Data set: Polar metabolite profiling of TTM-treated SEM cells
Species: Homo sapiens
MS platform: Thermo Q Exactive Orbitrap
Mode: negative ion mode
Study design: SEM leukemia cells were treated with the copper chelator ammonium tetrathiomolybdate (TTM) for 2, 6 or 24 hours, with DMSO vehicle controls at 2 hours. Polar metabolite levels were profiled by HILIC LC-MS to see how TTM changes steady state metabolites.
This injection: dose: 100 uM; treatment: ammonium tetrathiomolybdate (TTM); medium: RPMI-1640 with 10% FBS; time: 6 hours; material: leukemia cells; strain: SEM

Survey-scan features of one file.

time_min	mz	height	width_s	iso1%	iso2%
2.93	265.035	2.6e5	27	-	-
2.93	355.067	2.3e5	17	-	-
2.93	312.072	2.3e5	21	-	-
2.95	347.098	3.6e5	16	-	-
2.97	287.040	1.5e6	16	16	-
2.97	139.051	6.9e5	17	-	-
2.97	181.050	5.7e5	16	-	-
2.97	142.051	5.5e5	20	-	-
2.97	480.890	5.1e5	16	-	-
2.97	209.056	2.3e5	10	-	-
2.99	259.045	1.7e6	23	-	-
2.99	213.040	1.2e6	18	-	-
2.99	139.040	8.4e5	27	-	-
2.99	462.898	8.3e5	29	-	-
2.99	151.005	7.0e5	65	-	-
2.99	414.919	6.5e5	25	-	-
2.99	317.051	5.8e5	16	-	-
2.99	365.044	3.4e5	13	-	-
2.99	285.025	2.9e5	13	-	-
2.99	123.045	2.9e5	24	-	-
2.99	280.046	2.8e5	35	-	-
2.99	165.055	2.7e5	34	-	-
2.99	229.071	2.6e5	39	-	-
2.99	370.929	2.3e5	13	-	-
3.01	106.041	1.9e6	10	-	-
3.01	109.040	1.0e6	18	-	-
3.01	285.061	4.9e5	23	-	-
3.01	123.020	4.9e5	15	-	-
3.01	315.072	3.7e5	29	-	-
3.01	187.061	2.9e5	13	-	-
3.01	95.025	2.9e5	20	-	-
3.03	227.056	2.8e5	37	-	-
3.05	152.971	2.1e6	35	-	-
3.05	123.008	1.2e6	8	-	-
3.05	211.061	6.0e5	10	-	-
3.05	197.056	4.7e5	13	-	-
3.05	128.035	4.5e5	47	-	-
3.05	345.046	3.1e5	16	-	-
3.05	236.056	2.6e5	35	-	-
3.05	167.047	2.4e5	22	-	-
3.07	124.040	7.8e5	16	-	-
3.07	273.061	7.7e5	24	-	-
3.07	234.061	6.1e5	14	-	-
3.07	319.969	5.5e5	15	-	-
3.07	469.055	5.1e5	9	-	-
3.07	282.061	4.1e5	24	-	-
3.07	258.061	2.9e5	20	-	-
3.07	169.050	2.6e5	39	-	-
3.07	166.998	2.6e5	8	-	-
3.09	410.959	3.1e6	24	-	-
3.09	168.030	2.0e6	16	-	-
3.09	392.985	1.7e6	21	18	-
3.09	183.029	1.3e6	16	-	-
3.09	167.993	1.0e6	15	-	-
3.09	551.017	9.4e5	12	-	-
3.09	168.966	5.9e5	33	-	-
3.09	413.029	5.7e5	8	-	-
3.09	164.035	4.1e5	20	-	-
3.09	264.072	3.3e5	8	-	-
3.09	266.066	3.1e5	39	-	-
3.09	295.045	2.8e5	47	-	-
3.09	341.051	2.5e5	17	-	-
3.09	233.066	2.5e5	13	-	-
3.09	251.019	2.5e5	9	-	-
3.09	170.046	2.2e5	40	-	-
3.11	151.051	2.0e6	24	-	-
3.11	243.050	1.4e6	23	-	-
3.11	260.922	1.1e6	29	-	-
3.11	359.062	3.7e5	28	-	-
3.11	331.067	2.9e5	15	-	-
3.11	315.035	2.7e5	13	-	-
3.11	789.551	2.3e5	6	-	-
3.12	228.051	1.1e6	13	-	-
3.12	231.050	8.3e5	24	-	-
3.12	363.108	6.3e5	16	-	-
3.12	271.045	6.2e5	58	-	-
3.12	167.035	6.1e5	22	-	-
3.12	317.087	4.1e5	14	-	-
3.12	283.045	4.0e5	53	-	-
3.12	173.045	3.3e5	30	-	-
3.12	177.996	3.2e5	15	-	-
3.12	151.993	2.4e5	58	-	-
3.12	158.046	2.3e5	10	-	-
3.14	142.963	3.6e6	7	-	-
3.14	275.040	2.1e6	21	-	-
3.14	151.963	1.4e6	26	-	-
3.14	171.030	1.0e6	20	-	-
3.14	89.024	7.6e5	20	-	-
3.14	216.933	6.2e5	26	-	-
3.14	143.035	5.1e5	13	-	-
3.14	154.999	5.0e5	10	-	-
3.14	166.984	4.7e5	69	-	-
3.14	170.009	4.4e5	16	-	-
3.14	99.009	4.2e5	16	-	-
3.14	96.009	2.9e5	35	-	-
3.16	165.067	4.5e5	24	-	-
3.16	213.981	4.0e5	30	-	-
3.16	552.934	3.4e5	8	-	-
3.16	552.020	3.3e5	8	-	-
3.16	887.566	2.9e5	21	-	-
3.18	365.974	3.3e6	23	15	10
3.18	124.991	2.3e6	13	-	-
3.18	327.028	1.5e6	22	-	-
3.18	149.993	2.9e5	10	-	-
3.18	99.045	2.8e5	13	-	-
3.20	153.067	3.2e6	16	-	-
3.20	147.030	1.3e6	16	-	-
3.20	411.963	5.8e5	21	-	-
3.20	400.948	4.9e5	20	-	-
3.20	608.887	4.1e5	11	-	-
3.20	754.976	4.0e5	9	-	-
3.20	245.030	3.8e5	23	-	-
3.20	75.009	3.7e5	44	-	-
3.20	549.956	3.3e5	16	-	-
3.20	161.009	3.3e5	7	-	-
3.20	169.996	3.0e5	6	-	-
3.22	426.913	3.3e6	8	-	-
3.22	107.061	1.2e6	11	-	-
3.22	335.017	4.7e5	16	-	-
3.22	276.044	3.7e5	20	-	-
3.22	165.055	2.5e5	8	-	-
3.24	121.040	3.1e6	21	-	-
3.24	184.952	8.9e5	11	-	-
3.24	165.030	6.9e5	25	-	-
3.24	426.702	6.0e5	10	-	-
3.24	73.029	3.3e5	13	-	-
3.24	201.113	3.0e5	7	-	-
3.24	170.979	2.6e5	9	-	-
3.26	448.918	1.3e6	21	-	-
3.26	886.855	6.2e5	17	-	-
3.26	105.975	3.5e5	7	-	-
3.26	210.012	3.4e5	10	-	-
3.26	296.077	3.0e5	32	-	-
3.28	123.056	3.5e6	16	-	-
3.28	454.967	5.9e5	24	-	-
3.28	526.860	4.7e5	10	-	-
3.28	135.002	3.2e5	59	-	-
3.30	166.051	1.2e6	17	-	-
3.30	172.953	8.1e5	14	-	-
3.30	301.056	5.5e5	28	-	-
3.30	187.024	4.7e5	44	-	-
3.30	159.066	4.6e5	14	-	-
3.30	150.019	4.3e5	8	-	-
3.30	274.983	4.2e5	15	-	-
3.30	347.034	4.0e5	17	-	-
3.30	154.070	3.4e5	11	-	-
3.30	195.077	3.2e5	13	-	-
3.32	143.966	8.6e5	13	-	-
3.32	140.989	5.0e5	14	-	-
3.32	125.024	5.0e5	44	-	-
3.32	181.014	3.2e5	7	-	-
3.34	106.736	2.1e6	20	-	-
3.34	380.055	1.3e6	37	-	-
3.34	858.878	7.1e5	10	-	-
3.34	122.024	6.9e5	9	-	-
3.34	364.985	6.7e5	10	-	-
3.34	427.900	6.1e5	11	-	-
3.34	332.005	6.0e5	15	-	-
3.34	885.551	5.2e5	9	-	-
3.34	94.990	4.4e5	11	-	-
3.34	81.988	3.5e5	10	-	-
3.34	106.987	2.7e5	6	-	-
3.35	876.866	1.7e6	15	-	-
3.35	139.963	1.3e6	22	-	-
3.35	293.952	9.0e5	21	-	-
3.35	185.009	9.0e5	16	-	-
3.35	148.991	6.2e5	9	-	-
3.35	349.008	5.2e5	15	-	-
3.35	382.005	4.2e5	16	-	-
3.37	153.006	3.5e6	28	-	-
3.37	200.955	2.0e6	30	-	-
3.37	878.863	6.3e5	16	-	-
3.37	256.046	4.3e5	10	-	-
3.39	128.964	2.5e6	25	-	-
3.39	384.942	2.1e6	29	-	-
3.39	111.056	1.2e6	14	-	-
3.39	133.040	7.4e5	15	-	-
3.41	152.995	8.6e5	14	-	-
3.41	124.012	7.8e5	11	-	-
3.41	335.946	7.1e5	16	-	-
3.41	157.962	6.5e5	11	-	-
3.41	135.030	6.2e5	25	-	-
3.41	167.958	6.2e5	15	-	-
3.41	140.971	6.1e5	17	-	-
3.41	199.948	5.9e5	21	-	-
3.41	258.976	4.4e5	13	-	-
3.43	123.998	1.3e6	11	-	-
3.43	844.894	1.2e6	10	-	-
3.45	261.958	3.0e6	25	-	-
3.45	190.969	1.4e6	17	-	-
3.45	520.962	1.3e6	15	-	-
3.45	152.982	1.2e6	13	-	-
3.45	169.987	7.9e5	10	-	-
3.45	228.944	6.8e5	18	-	-
3.47	184.061	1.8e6	10	-	-
3.47	113.960	1.5e6	28	-	-
3.47	290.956	1.2e6	23	-	-
3.47	308.959	8.1e5	15	-	-
3.47	294.968	6.4e5	11	-	-
3.47	127.967	5.0e5	16	-	-
3.47	91.436	4.2e5	7	-	-
3.49	138.968	2.5e6	21	-	-
3.49	156.966	2.2e6	31	-	-
3.49	231.954	9.7e5	18	-	-
3.49	185.045	7.6e5	47	-	-
3.51	187.960	1.3e6	25	-	-
3.51	127.976	8.1e5	18	-	-
3.53	185.960	2.5e6	36	-	-
3.53	416.946	2.3e6	13	-	-
3.53	144.959	1.4e6	15	-	-
3.53	137.035	1.3e6	10	-	-
3.55	82.996	2.7e6	52	-	-
3.55	138.988	2.0e6	8	-	-
3.55	175.024	9.7e5	13	-	-
3.55	92.998	8.3e5	18	-	-
3.56	825.910	1.9e6	16	-	-
3.56	155.962	1.8e6	21	-	-
3.58	154.959	1.5e6	6	-	-
3.64	394.922	3.2e6	9	-	-
3.64	159.984	2.0e6	8	-	-
3.64	256.973	1.8e6	10	-	-
3.64	494.890	1.5e6	15	-	-
3.66	257.959	2.6e6	8	-	-
3.66	94.996	2.2e6	18	-	-
3.68	117.019	3.3e6	17	-	-
3.68	395.178	1.8e6	10	-	-
3.70	307.003	3.1e6	8	-	-
3.72	108.994	1.4e6	18	-	-
3.74	241.974	1.8e6	13	-	-
3.79	258.090	2.8e6	23	-	-
3.79	207.982	2.3e6	16	-	-
3.79	395.173	2.1e6	16	-	-
3.81	229.015	2.7e6	10	-	-
3.81	199.990	1.9e6	7	-	-
3.83	155.988	1.6e6	11	-	-
3.87	168.045	2.9e6	13	-	-
3.87	229.992	2.7e6	7	-	-
3.87	91.731	1.8e6	21	-	-
3.89	812.921	3.1e6	33	-	-
3.95	262.982	3.2e6	8	-	-
3.95	178.987	2.5e6	18	-	-
3.95	229.974	2.0e6	10	-	-
3.97	212.017	2.7e6	31	-	-
3.97	228.007	2.4e6	36	-	-
3.97	176.983	2.2e6	11	-	-
3.97	241.974	2.1e6	10	-	-
3.97	201.996	2.0e6	16	-	-
3.99	305.978	2.2e6	8	-	-
3.99	218.990	1.9e6	10	-	-
4.00	258.007	3.1e6	17	-	-
4.02	258.998	3.3e6	8	-	-
4.02	394.755	2.5e6	37	-	-
4.02	141.985	2.2e6	34	-	-
4.04	94.996	3.1e6	26	-	-
4.06	207.982	2.6e6	14	-	-
4.08	155.976	3.2e6	74	-	-
4.10	75.008	2.1e6	18	-	-
4.12	257.870	3.6e6	60	-	-
4.12	138.968	2.8e6	9	-	-
4.14	176.983	2.5e6	18	-	-
4.16	310.976	2.8e6	16	-	-
4.16	168.045	2.4e6	13	-	-
4.16	108.003	1.8e6	9	-	-
4.18	259.970	2.5e6	7	-	-
4.20	140.990	3.2e6	33	-	-
4.20	88.106	2.8e6	34	-	-
4.23	205.973	3.6e6	77	-	-
4.23	230.994	2.9e6	38	-	-
4.23	489.925	2.7e6	7	-	-
4.25	123.986	3.7e6	17	-	-
4.27	233.976	3.2e6	46	-	-
4.27	395.178	2.5e6	24	-	-
4.33	260.968	2.8e6	9	-	-
4.35	154.003	3.6e6	20	-	-
4.37	215.987	2.8e6	13	-	-
4.37	199.990	2.7e6	9	-	-
4.39	88.105	3.4e6	70	-	-
4.39	173.025	1.9e6	9	-	-
4.41	173.006	2.4e6	15	-	-
4.43	226.009	3.1e6	66	-	-
4.45	212.017	2.9e6	29	-	-
4.46	230.994	3.6e6	36	-	-
4.46	258.091	3.2e6	37	-	-
4.50	168.045	2.7e6	8	-	-
4.52	241.973	2.9e6	7	-	-
4.52	260.969	2.8e6	5	-	-
4.54	88.106	3.6e6	32	-	-
4.54	200.013	3.5e6	71	-	-
4.56	258.003	3.8e6	21	-	-
4.58	235.977	3.4e6	66	-	-
4.58	94.996	3.2e6	15	-	-
4.60	207.982	2.9e6	20	-	-
4.62	78.905	2.2e6	77	-	-
4.62	194.010	2.0e6	8	-	-
4.64	159.985	3.7e6	18	-	-
4.68	184.022	3.5e6	69	-	-
4.68	233.976	3.4e6	26	-	-
4.75	207.982	2.8e6	11	-	-
4.77	394.755	3.7e6	46	-	-
4.79	261.988	3.1e6	10	-	-
4.79	178.986	2.8e6	21	-	-
4.79	88.107	2.7e6	23	-	-
4.81	206.989	3.5e6	70	-	-
4.83	395.173	2.9e6	25	-	-
4.83	91.731	2.4e6	67	-	-
4.85	228.007	2.7e6	12	-	-
4.87	235.977	3.7e6	11	-	-
4.89	159.984	3.0e6	9	-	-
4.89	168.045	2.6e6	14	-	-
4.91	257.871	3.5e6	33	-	-
4.92	120.999	2.0e6	9	-	-
4.92	218.989	2.0e6	16	-	-
4.94	154.993	3.2e6	6	-	-
4.94	156.001	2.3e6	13	-	-
4.94	167.035	2.2e6	13	-	-
4.96	306.970	3.3e6	10	-	-
4.96	206.990	2.3e6	6	-	-
4.98	138.002	3.6e6	17	-	-
4.98	151.993	1.6e6	11	-	-
5.00	217.020	3.0e6	25	-	-
5.02	171.077	3.8e6	16	-	-
5.02	316.039	2.9e6	21	-	-
5.02	261.989	2.2e6	6	-	-
5.02	246.023	2.0e6	22	-	-
5.02	214.009	1.5e6	10	-	-
5.02	84.331	9.3e5	18	-	-
5.06	126.986	3.4e6	13	-	-
5.06	186.956	1.5e6	9	-	-
5.06	75.008	1.3e6	10	-	-
5.08	226.009	1.4e6	23	-	-
5.10	458.908	2.6e6	21	-	-
5.10	197.982	1.4e6	11	-	-
5.10	185.964	1.4e6	26	-	-
5.10	234.969	1.2e6	10	-	-
5.12	338.957	3.5e6	21	-	-
5.12	395.179	2.0e6	22	-	-
5.12	199.017	8.8e5	9	-	-
5.14	80.965	3.1e6	33	-	-
5.14	123.008	1.6e6	32	-	-
5.15	258.003	1.5e6	8	-	-
5.15	154.981	1.1e6	26	-	-
5.15	105.019	8.9e5	8	-	-
5.15	116.035	7.9e5	7	-	-
5.17	335.061	2.8e6	28	-	-
5.17	126.968	2.0e6	35	-	-
5.17	129.019	2.0e6	17	-	-
5.17	293.175	1.1e6	22	-	-
5.17	170.991	1.1e6	7	-	-
5.17	283.264	9.3e5	24	-	-
5.19	292.964	3.0e6	29	-	-
5.19	395.994	2.2e6	7	-	-
5.19	145.014	1.7e6	31	-	-
5.21	333.018	1.0e6	11	-	-
5.25	171.004	3.2e6	21	-	-
5.25	166.054	1.8e6	24	-	-
5.25	198.040	9.2e5	9	-	-
5.31	566.976	1.1e6	14	-	-
5.31	100.040	8.4e5	8	-	-
5.33	135.030	1.4e6	32	-	-
5.33	127.003	1.3e6	44	-	-
5.33	75.009	9.2e5	9	-	-
5.33	76.748	5.8e5	7	-	-
5.35	429.935	1.6e6	26	-	-
5.35	98.993	6.6e5	17	-	-
5.37	270.061	1.4e6	20	-	-
5.37	257.870	7.6e5	6	-	-
5.38	173.006	9.0e5	8	-	-
5.38	142.963	8.8e5	14	-	-
5.42	98.025	2.3e6	25	-	-
5.42	228.996	1.1e6	21	-	-
5.44	154.014	2.0e6	51	-	-
5.44	94.996	1.2e6	15	-	-
5.44	345.001	1.1e6	12	-	-
5.46	257.959	1.6e6	16	-	-
5.46	310.977	1.1e6	22	-	-
5.48	813.923	1.8e6	40	67	-
5.48	260.968	1.6e6	12	-	-
5.48	174.001	1.3e6	23	-	-
5.48	234.969	1.1e6	21	-	-
5.50	396.933	1.7e6	70	-	-
5.50	73.029	1.1e6	21	-	-
5.52	117.019	1.3e6	38	-	-
5.52	229.992	1.3e6	16	-	-
5.52	230.994	1.2e6	17	-	-
5.52	194.011	1.1e6	21	-	-
5.54	395.171	1.7e6	54	-	-
5.54	134.007	1.4e6	17	-	-
5.54	228.007	1.2e6	30	-	-
5.54	234.984	1.2e6	44	-	-
5.58	101.024	2.8e6	31	-	-
5.58	226.009	1.7e6	3	-	-
5.58	197.982	1.3e6	13	-	-
5.58	189.979	1.2e6	16	-	-
5.58	257.869	9.7e5	9	-	-
5.58	170.991	9.1e5	9	-	-
5.61	124.986	1.4e6	17	-	-
5.67	169.995	1.3e6	13	-	-
5.67	108.003	8.4e5	8	-	-
5.69	201.020	9.2e5	16	-	-
5.69	155.976	7.8e5	12	-	-
